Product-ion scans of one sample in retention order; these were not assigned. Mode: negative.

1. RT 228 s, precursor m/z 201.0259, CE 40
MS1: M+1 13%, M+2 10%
Ion m/z,RelativeIntensity
59.0140,1000
99.9261,599
201.0265,130
158.8938,68
100.9261,64
159.8929,53
157.0357,48
159.0151,32

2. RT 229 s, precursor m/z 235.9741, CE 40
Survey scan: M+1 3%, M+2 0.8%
Ion m/z,RelativeIntensity
59.0140,1000
191.9845,81
235.9741,51

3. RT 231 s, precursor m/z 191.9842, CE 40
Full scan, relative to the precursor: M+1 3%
Ion m/z,RelativeIntensity
59.0140,1000
107.9266,75
90.9237,33

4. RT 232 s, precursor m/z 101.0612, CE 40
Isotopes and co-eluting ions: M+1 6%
Ion m/z,RelativeIntensity
101.0611,1000
57.0346,73

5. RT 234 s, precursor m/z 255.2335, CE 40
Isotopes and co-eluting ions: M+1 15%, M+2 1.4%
Ion m/z,RelativeIntensity
255.2335,1000
63.8076,10

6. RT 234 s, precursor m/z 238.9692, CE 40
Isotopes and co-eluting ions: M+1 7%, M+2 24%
Ion m/z,RelativeIntensity
59.0140,1000
116.9288,597
194.9064,505
142.9250,194
176.8963,107
220.9027,75
117.9286,53
195.9058,50
211.9458,50
238.9680,46
152.9318,43
160.8926,33
60.0172,32

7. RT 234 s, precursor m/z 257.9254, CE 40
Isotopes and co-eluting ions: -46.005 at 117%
Ion m/z,RelativeIntensity
229.9282,1000
85.0848,776
153.9899,660

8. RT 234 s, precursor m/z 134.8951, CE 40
Ion m/z,RelativeIntensity
134.8950,1000
99.9259,52
78.0220,10
86.0243,8

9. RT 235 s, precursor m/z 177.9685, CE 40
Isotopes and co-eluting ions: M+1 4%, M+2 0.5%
Ion m/z,RelativeIntensity
59.0140,1000
90.9238,46

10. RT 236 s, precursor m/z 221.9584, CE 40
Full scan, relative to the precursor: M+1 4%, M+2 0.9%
Ion m/z,RelativeIntensity
59.0140,1000
177.9683,478
110.4249,52
105.9441,50

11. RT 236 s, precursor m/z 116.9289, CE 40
Ion m/z,RelativeIntensity
116.9288,1000
99.9261,335
100.9261,17

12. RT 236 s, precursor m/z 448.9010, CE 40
Ion m/z,RelativeIntensity
346.8689,1000
411.0705,936
302.2932,799
77.3076,775
142.6550,752
74.4684,744
75.5544,722
61.7599,719
59.1626,674

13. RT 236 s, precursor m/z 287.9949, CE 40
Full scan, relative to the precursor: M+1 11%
Ion m/z,RelativeIntensity
59.0140,1000
161.9802,102
85.9583,85
62.0175,80

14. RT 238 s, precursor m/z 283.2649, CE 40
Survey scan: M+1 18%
Ion m/z,RelativeIntensity
283.2648,1000
283.3385,9
283.1721,9
283.1862,5
283.3217,5

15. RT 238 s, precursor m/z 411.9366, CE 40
Ion m/z,RelativeIntensity
59.0141,1000
235.9739,416
323.2891,132
233.8687,112

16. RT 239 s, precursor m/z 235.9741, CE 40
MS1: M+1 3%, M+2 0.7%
Ion m/z,RelativeIntensity
59.0140,1000
191.9845,79
235.9742,46

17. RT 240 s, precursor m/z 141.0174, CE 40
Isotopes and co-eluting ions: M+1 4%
Ion m/z,RelativeIntensity
59.0141,1000
113.9270,138
80.7623,107
90.2017,91

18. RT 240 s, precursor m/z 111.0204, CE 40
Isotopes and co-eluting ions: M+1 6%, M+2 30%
Ion m/z,RelativeIntensity
111.0204,1000
96.9192,269
63.8832,262

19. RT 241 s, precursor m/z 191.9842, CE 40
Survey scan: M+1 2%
Ion m/z,RelativeIntensity
59.0140,1000
107.9266,72
90.9238,31

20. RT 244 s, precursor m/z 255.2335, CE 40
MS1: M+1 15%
Ion m/z,RelativeIntensity
255.2336,1000
255.3128,10
255.1707,9

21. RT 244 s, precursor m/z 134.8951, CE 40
Ion m/z,RelativeIntensity
134.8950,1000
99.9258,61

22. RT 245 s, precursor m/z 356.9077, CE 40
Ion m/z,RelativeIntensity
59.0141,1000
135.9586,521
51.5130,423
57.5886,372
237.4268,371
187.5057,357
98.4676,337
63.4987,329

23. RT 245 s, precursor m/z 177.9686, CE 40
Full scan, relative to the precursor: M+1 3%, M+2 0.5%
Ion m/z,RelativeIntensity
59.0140,1000
90.9238,42

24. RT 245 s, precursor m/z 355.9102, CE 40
Ion m/z,RelativeIntensity
59.0138,1000
177.9687,854
135.9576,617
221.9569,350
102.8535,312
196.2421,307

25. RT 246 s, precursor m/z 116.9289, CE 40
Ion m/z,RelativeIntensity
116.9288,1000
99.9261,330
100.9262,15

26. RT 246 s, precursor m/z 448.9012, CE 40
Ion m/z,RelativeIntensity
202.9603,1000
154.1973,851
314.8283,832
149.0759,798
145.1137,795
138.8437,778

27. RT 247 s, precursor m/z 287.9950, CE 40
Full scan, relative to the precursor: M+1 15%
Ion m/z,RelativeIntensity
59.0141,1000
107.1474,107
118.9020,106
174.9689,90

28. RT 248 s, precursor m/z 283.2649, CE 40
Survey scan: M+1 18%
Ion m/z,RelativeIntensity
283.2649,1000
283.1868,12

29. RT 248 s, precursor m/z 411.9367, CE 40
Ion m/z,RelativeIntensity
59.0140,1000
235.9736,417
76.9668,122
162.1475,109

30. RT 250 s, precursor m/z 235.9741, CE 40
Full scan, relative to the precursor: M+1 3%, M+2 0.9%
Ion m/z,RelativeIntensity
59.0140,1000
191.9844,77
235.9740,46

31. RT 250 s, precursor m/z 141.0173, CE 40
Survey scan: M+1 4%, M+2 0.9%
Ion m/z,RelativeIntensity
59.0139,1000
113.9264,172
126.8658,144
110.9843,143

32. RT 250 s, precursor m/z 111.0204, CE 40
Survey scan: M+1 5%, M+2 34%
Ion m/z,RelativeIntensity
111.0202,1000
67.0190,318
96.8593,296

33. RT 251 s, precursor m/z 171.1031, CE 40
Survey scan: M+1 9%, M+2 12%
Ion m/z,RelativeIntensity
171.1031,1000
127.1129,70

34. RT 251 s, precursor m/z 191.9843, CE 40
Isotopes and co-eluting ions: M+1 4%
Ion m/z,RelativeIntensity
59.0140,1000
107.9268,72

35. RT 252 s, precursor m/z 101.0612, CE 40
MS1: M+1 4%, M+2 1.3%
Ion m/z,RelativeIntensity
101.0611,1000
57.0349,42

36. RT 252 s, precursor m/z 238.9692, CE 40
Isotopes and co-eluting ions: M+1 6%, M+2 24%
Ion m/z,RelativeIntensity
59.0140,1000
116.9288,612
194.9066,458
142.9255,153
176.8957,114
220.9020,76
152.9331,54
195.9068,46
117.9288,41
211.9463,40
61.0181,37
238.9693,32

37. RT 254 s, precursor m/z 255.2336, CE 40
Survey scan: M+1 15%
Ion m/z,RelativeIntensity
255.2336,1000
255.1708,9
255.3113,9
255.3013,8

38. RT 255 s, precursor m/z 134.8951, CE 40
Ion m/z,RelativeIntensity
134.8950,1000
99.9260,60

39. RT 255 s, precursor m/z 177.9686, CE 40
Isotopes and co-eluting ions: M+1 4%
Ion m/z,RelativeIntensity
59.0140,1000
90.9239,42
151.9533,30

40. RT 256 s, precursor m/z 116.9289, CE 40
Ion m/z,RelativeIntensity
116.9288,1000
99.9261,340
100.9262,16

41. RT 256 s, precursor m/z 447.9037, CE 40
Ion m/z,RelativeIntensity
182.8384,1000
192.3776,952
59.8826,920
73.0697,884
82.6759,876
329.5007,873

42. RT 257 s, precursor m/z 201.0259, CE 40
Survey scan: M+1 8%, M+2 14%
Ion m/z,RelativeIntensity
59.0140,1000
99.9261,658
201.0261,153
159.8943,49
100.9262,45
158.8933,45
157.0363,35
101.1271,31

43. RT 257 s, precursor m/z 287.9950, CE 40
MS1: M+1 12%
Ion m/z,RelativeIntensity
59.0140,1000
186.8528,98
71.9738,91
50.9481,77

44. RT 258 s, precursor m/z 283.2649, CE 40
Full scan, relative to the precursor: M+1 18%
Ion m/z,RelativeIntensity
283.2648,1000
283.1879,13

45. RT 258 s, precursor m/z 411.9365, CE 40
Ion m/z,RelativeIntensity
59.0139,1000
235.9746,365
302.3001,122
53.8975,117
191.9860,112
63.9046,111
110.0850,106
149.1208,103

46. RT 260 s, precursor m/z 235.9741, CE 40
Ion m/z,RelativeIntensity
59.0140,1000
191.9844,79
235.9740,45

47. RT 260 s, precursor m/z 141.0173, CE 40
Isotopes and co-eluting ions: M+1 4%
Ion m/z,RelativeIntensity
59.0140,1000
113.9267,122
120.9420,101
54.9342,97
82.8966,89

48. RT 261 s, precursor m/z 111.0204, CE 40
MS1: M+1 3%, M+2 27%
Ion m/z,RelativeIntensity
111.0206,1000
101.1263,377
59.0372,272

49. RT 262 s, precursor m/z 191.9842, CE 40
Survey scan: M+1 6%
Ion m/z,RelativeIntensity
59.0140,1000
107.9266,71

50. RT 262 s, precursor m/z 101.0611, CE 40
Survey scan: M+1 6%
Ion m/z,RelativeIntensity
101.0611,1000
98.0961,42

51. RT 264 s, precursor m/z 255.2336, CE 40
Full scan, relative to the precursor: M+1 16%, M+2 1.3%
Ion m/z,RelativeIntensity
255.2336,1000
63.8076,11

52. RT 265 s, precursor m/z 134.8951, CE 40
Ion m/z,RelativeIntensity
134.8950,1000
99.9260,47
107.0508,11
129.8949,10

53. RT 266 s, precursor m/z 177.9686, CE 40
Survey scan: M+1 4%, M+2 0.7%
Ion m/z,RelativeIntensity
59.0140,1000
90.9239,42
91.9316,35

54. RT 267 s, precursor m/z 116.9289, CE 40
Ion m/z,RelativeIntensity
116.9288,1000
99.9261,331
100.9263,15

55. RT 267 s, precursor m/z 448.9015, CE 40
Ion m/z,RelativeIntensity
83.0399,1000
53.5818,982
141.2307,938
97.0471,855
124.4790,820

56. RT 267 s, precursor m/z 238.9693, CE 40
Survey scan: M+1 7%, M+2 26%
Ion m/z,RelativeIntensity
59.0140,1000
116.9288,554
194.9064,421
142.9253,154
176.8961,94
220.9026,73
61.0182,53
211.9460,52
238.9697,42
117.9288,39
195.9066,38
152.9320,36

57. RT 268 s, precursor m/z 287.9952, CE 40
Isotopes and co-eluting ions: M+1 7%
Ion m/z,RelativeIntensity
59.0140,1000
129.8988,118
50.9268,101
139.1195,99

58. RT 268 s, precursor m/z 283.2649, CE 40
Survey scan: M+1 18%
Ion m/z,RelativeIntensity
283.2648,1000
283.1883,13

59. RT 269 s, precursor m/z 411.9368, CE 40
Ion m/z,RelativeIntensity
59.0140,1000
235.9734,951
101.1290,212
129.8968,154

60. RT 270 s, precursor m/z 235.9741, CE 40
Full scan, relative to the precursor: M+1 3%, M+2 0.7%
Ion m/z,RelativeIntensity
59.0140,1000
191.9845,76
235.9741,50

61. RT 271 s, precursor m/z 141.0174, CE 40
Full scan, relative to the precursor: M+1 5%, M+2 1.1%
Ion m/z,RelativeIntensity
59.0140,1000
59.4394,172
50.8215,108

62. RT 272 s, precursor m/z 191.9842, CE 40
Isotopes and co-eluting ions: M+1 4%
Ion m/z,RelativeIntensity
59.0140,1000
107.9268,90

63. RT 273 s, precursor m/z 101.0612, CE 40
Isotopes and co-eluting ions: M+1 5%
Ion m/z,RelativeIntensity
101.0611,1000
100.9260,415
99.9260,383
100.9337,131

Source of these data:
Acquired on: Thermo Q Exactive HF hybrid Orbitrap
This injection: run type: pooled QC; chromatography: Reversed phase; Thermo Hypersil GOLD aQ (100 x 2.1mm,1.9um); material: Brain cortex
Data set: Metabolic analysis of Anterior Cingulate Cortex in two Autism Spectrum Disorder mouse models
